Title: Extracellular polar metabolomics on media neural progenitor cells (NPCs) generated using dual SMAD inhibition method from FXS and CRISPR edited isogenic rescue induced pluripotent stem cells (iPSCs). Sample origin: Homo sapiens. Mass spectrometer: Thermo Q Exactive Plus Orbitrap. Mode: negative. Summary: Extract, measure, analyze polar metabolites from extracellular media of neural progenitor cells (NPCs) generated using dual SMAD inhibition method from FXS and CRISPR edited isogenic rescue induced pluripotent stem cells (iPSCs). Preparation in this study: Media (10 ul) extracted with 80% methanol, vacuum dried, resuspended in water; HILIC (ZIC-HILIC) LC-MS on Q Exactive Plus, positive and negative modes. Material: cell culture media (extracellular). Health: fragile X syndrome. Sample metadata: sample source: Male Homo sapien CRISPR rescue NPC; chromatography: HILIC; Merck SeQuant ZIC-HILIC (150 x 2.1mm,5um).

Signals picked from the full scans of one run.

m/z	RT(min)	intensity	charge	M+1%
228.089	5.89	8.5e4	-	-
430.186	5.89	5.9e4	-	-
691.124	5.89	5.8e4	-	-
77.005	5.91	1.5e5	-	-
580.211	5.91	8.6e4	-	-
89.026	5.91	8.6e4	-	-
182.046	5.91	7.4e4	-	-
138.055	5.91	7.0e4	-	-
154.050	5.91	6.7e4	-	-
207.088	5.91	6.0e4	-	-
352.064	5.92	3.1e5	1	14
176.001	5.94	6.9e5	-	-
74.006	5.94	3.7e5	-	-
173.008	5.94	1.9e5	-	-
128.071	5.94	7.3e4	-	-
196.010	5.96	5.4e5	-	-
144.029	5.96	3.9e5	-	-
126.018	5.96	2.9e5	-	-
549.014	5.96	1.8e5	-	-
114.935	5.96	1.0e5	-	-
126.986	5.96	9.0e4	-	-
153.030	5.96	6.5e4	-	-
513.146	5.97	4.4e5	-	-
504.189	5.97	1.1e5	-	-
419.043	5.97	7.2e4	-	-
414.054	5.97	7.1e4	-	-
579.208	5.99	3.4e5	-	-
315.069	5.99	1.0e5	-	-
251.105	5.99	7.7e4	-	-
146.045	6.01	6.6e5	-	-
94.992	6.01	2.5e5	-	-
369.976	6.01	1.2e5	-	-
93.044	6.01	1.0e5	-	-
302.001	6.01	8.6e4	-	-
458.182	6.01	7.7e4	-	-
162.893	6.01	6.2e4	-	-
471.023	6.01	6.3e4	1	27
79.956	6.03	2.7e5	-	-
86.939	6.03	9.4e4	-	-
139.039	6.03	6.9e4	-	-
133.051	6.06	6.1e5	-	-
144.056	6.06	4.0e5	-	-
183.067	6.06	1.9e5	-	-
196.062	6.06	1.9e5	-	-
211.073	6.06	1.7e5	-	-
155.035	6.06	1.4e5	-	-
203.057	6.06	1.2e5	-	-
135.019	6.06	1.0e5	-	-
205.072	6.06	9.7e4	-	-
189.040	6.06	9.3e4	-	-
250.947	6.06	8.7e4	-	-
134.016	6.06	8.6e4	-	-
170.046	6.06	7.4e4	-	-
249.089	6.06	7.3e4	-	-
187.072	6.06	7.1e4	-	-
121.003	6.06	6.8e4	-	-
167.034	6.06	6.6e4	-	-
78.973	6.06	6.1e4	-	-
237.209	6.06	7.2e4	-	-
456.092	6.06	6.8e4	-	-
569.009	6.06	5.8e4	1	33
126.055	6.08	8.7e4	-	-
137.986	6.08	8.1e4	-	-
96.968	6.08	7.2e4	-	-
299.066	6.08	6.8e4	-	-
567.012	6.10	2.9e5	-	-
168.049	6.10	8.1e4	-	-
102.018	6.10	7.9e4	-	-
272.883	6.11	5.8e4	-	-
77.968	6.13	3.8e5	-	-
239.140	6.13	2.7e5	-	-
74.992	6.13	1.7e5	-	-
89.020	6.13	6.9e4	-	-
116.927	6.15	4.0e5	-	-
568.012	6.15	7.7e4	-	-
186.078	6.18	7.5e5	-	-
150.066	6.18	6.5e5	-	-
147.067	6.18	6.4e5	-	-
82.040	6.18	6.2e5	-	-
124.050	6.18	5.9e5	-	-
108.019	6.18	5.8e5	-	-
162.066	6.18	4.5e5	-	-
177.077	6.18	3.9e5	-	-
109.003	6.18	3.9e5	-	-
173.082	6.18	3.0e5	-	-
190.073	6.18	2.9e5	-	-
138.066	6.18	2.8e5	-	-
135.055	6.18	2.7e5	-	-
119.024	6.18	2.7e5	-	-
133.040	6.18	2.6e5	-	-
108.055	6.18	2.5e5	-	-
97.039	6.18	2.4e5	-	-
150.030	6.18	2.4e5	-	-
164.046	6.18	2.3e5	-	-
94.003	6.18	2.3e5	-	-
135.066	6.18	2.3e5	-	-
185.082	6.18	2.2e5	-	-
134.071	6.18	2.1e5	-	-
200.093	6.18	2.1e5	-	-
119.060	6.18	2.1e5	-	-
76.003	6.18	2.0e5	-	-
96.055	6.18	1.9e5	-	-
203.093	6.18	1.9e5	-	-
120.019	6.18	1.9e5	-	-
212.094	6.18	1.9e5	-	-
152.045	6.18	1.9e5	-	-
164.082	6.18	1.8e5	-	-
165.077	6.18	1.8e5	-	-
113.034	6.18	1.8e5	-	-
138.030	6.18	1.8e5	-	-
156.056	6.18	1.7e5	-	-
200.057	6.18	1.7e5	-	-
123.019	6.18	1.7e5	-	-
174.066	6.18	1.6e5	-	-
204.088	6.18	1.5e5	-	-
191.093	6.18	1.4e5	-	-
169.051	6.18	1.4e5	-	-
176.046	6.18	1.3e5	-	-
158.071	6.18	1.3e5	-	-
188.093	6.18	1.2e5	-	-
248.079	6.18	1.2e5	-	-
98.035	6.18	1.1e5	-	-
103.002	6.18	1.0e5	-	-
174.022	6.18	1.0e5	-	-
141.066	6.18	9.4e4	-	-
118.003	6.18	9.1e4	-	-
100.003	6.18	9.0e4	-	-
96.044	6.18	8.2e4	-	-
155.045	6.18	8.0e4	-	-
215.093	6.18	8.0e4	-	-
162.041	6.18	7.6e4	-	-
178.072	6.18	7.2e4	-	-
212.057	6.18	7.0e4	-	-
221.067	6.18	6.8e4	-	-
153.066	6.18	6.7e4	-	-
136.014	6.18	6.1e4	-	-
93.033	6.20	5.3e5	-	-
79.956	6.20	2.9e5	-	-
94.991	6.20	2.4e5	-	-
180.033	6.20	1.6e5	-	-
94.984	6.20	1.5e5	-	-
481.161	6.20	1.4e5	1	20
153.030	6.20	1.3e5	-	-
215.067	6.20	1.2e5	-	-
148.990	6.20	6.8e4	-	-
94.950	6.20	6.1e4	-	-
243.062	6.22	3.8e5	-	-
161.008	6.22	1.2e5	-	-
143.070	6.22	8.8e4	-	-
157.025	6.22	5.8e4	-	-
179.034	6.25	1.1e5	-	-
171.040	6.25	1.1e5	-	-
134.972	6.25	7.3e4	-	-
194.905	6.27	4.2e5	-	-
94.982	6.27	1.7e5	-	-
223.024	6.27	1.3e5	-	-
149.994	6.27	7.3e4	-	-
168.066	6.27	6.9e4	-	-
124.970	6.30	2.2e5	-	-
127.075	6.30	7.6e4	-	-
178.072	6.30	7.1e4	-	-
193.090	6.30	6.4e4	-	-
192.980	6.32	8.8e4	-	-
150.041	6.32	8.7e4	-	-
172.949	6.32	7.6e4	-	-
78.973	6.32	7.4e4	-	-
266.034	6.32	7.2e4	-	-
154.050	6.32	6.9e4	-	-
156.951	6.32	6.3e4	-	-
79.956	6.34	2.9e5	-	-
151.025	6.34	1.4e5	-	-
430.078	6.34	8.6e4	-	-
217.072	6.37	1.2e5	-	-
173.056	6.37	1.1e5	-	-
136.998	6.37	6.9e4	-	-
116.065	6.39	1.5e5	-	-
108.019	6.41	5.0e5	-	-
107.024	6.41	4.5e5	-	-
74.023	6.41	4.3e5	-	-
99.019	6.41	3.5e5	-	-
94.003	6.41	2.0e5	-	-
111.055	6.41	1.9e5	-	-
76.003	6.41	1.6e5	-	-
112.050	6.41	1.5e5	-	-
147.030	6.41	1.4e5	-	-
110.043	6.41	1.1e5	-	-
121.003	6.41	8.3e4	-	-
136.014	6.41	7.2e4	-	-
100.003	6.41	6.4e4	-	-
111.044	6.41	6.2e4	-	-
287.912	6.41	6.2e4	-	-
376.152	6.42	5.8e4	-	-
133.051	6.44	6.1e5	-	-
265.148	6.44	2.6e5	-	-
162.030	6.44	9.6e4	-	-
165.066	6.44	9.6e4	-	-
168.066	6.44	6.8e4	-	-
170.081	6.44	6.5e4	-	-
340.203	6.44	6.0e4	-	-
292.034	6.44	5.8e4	-	-
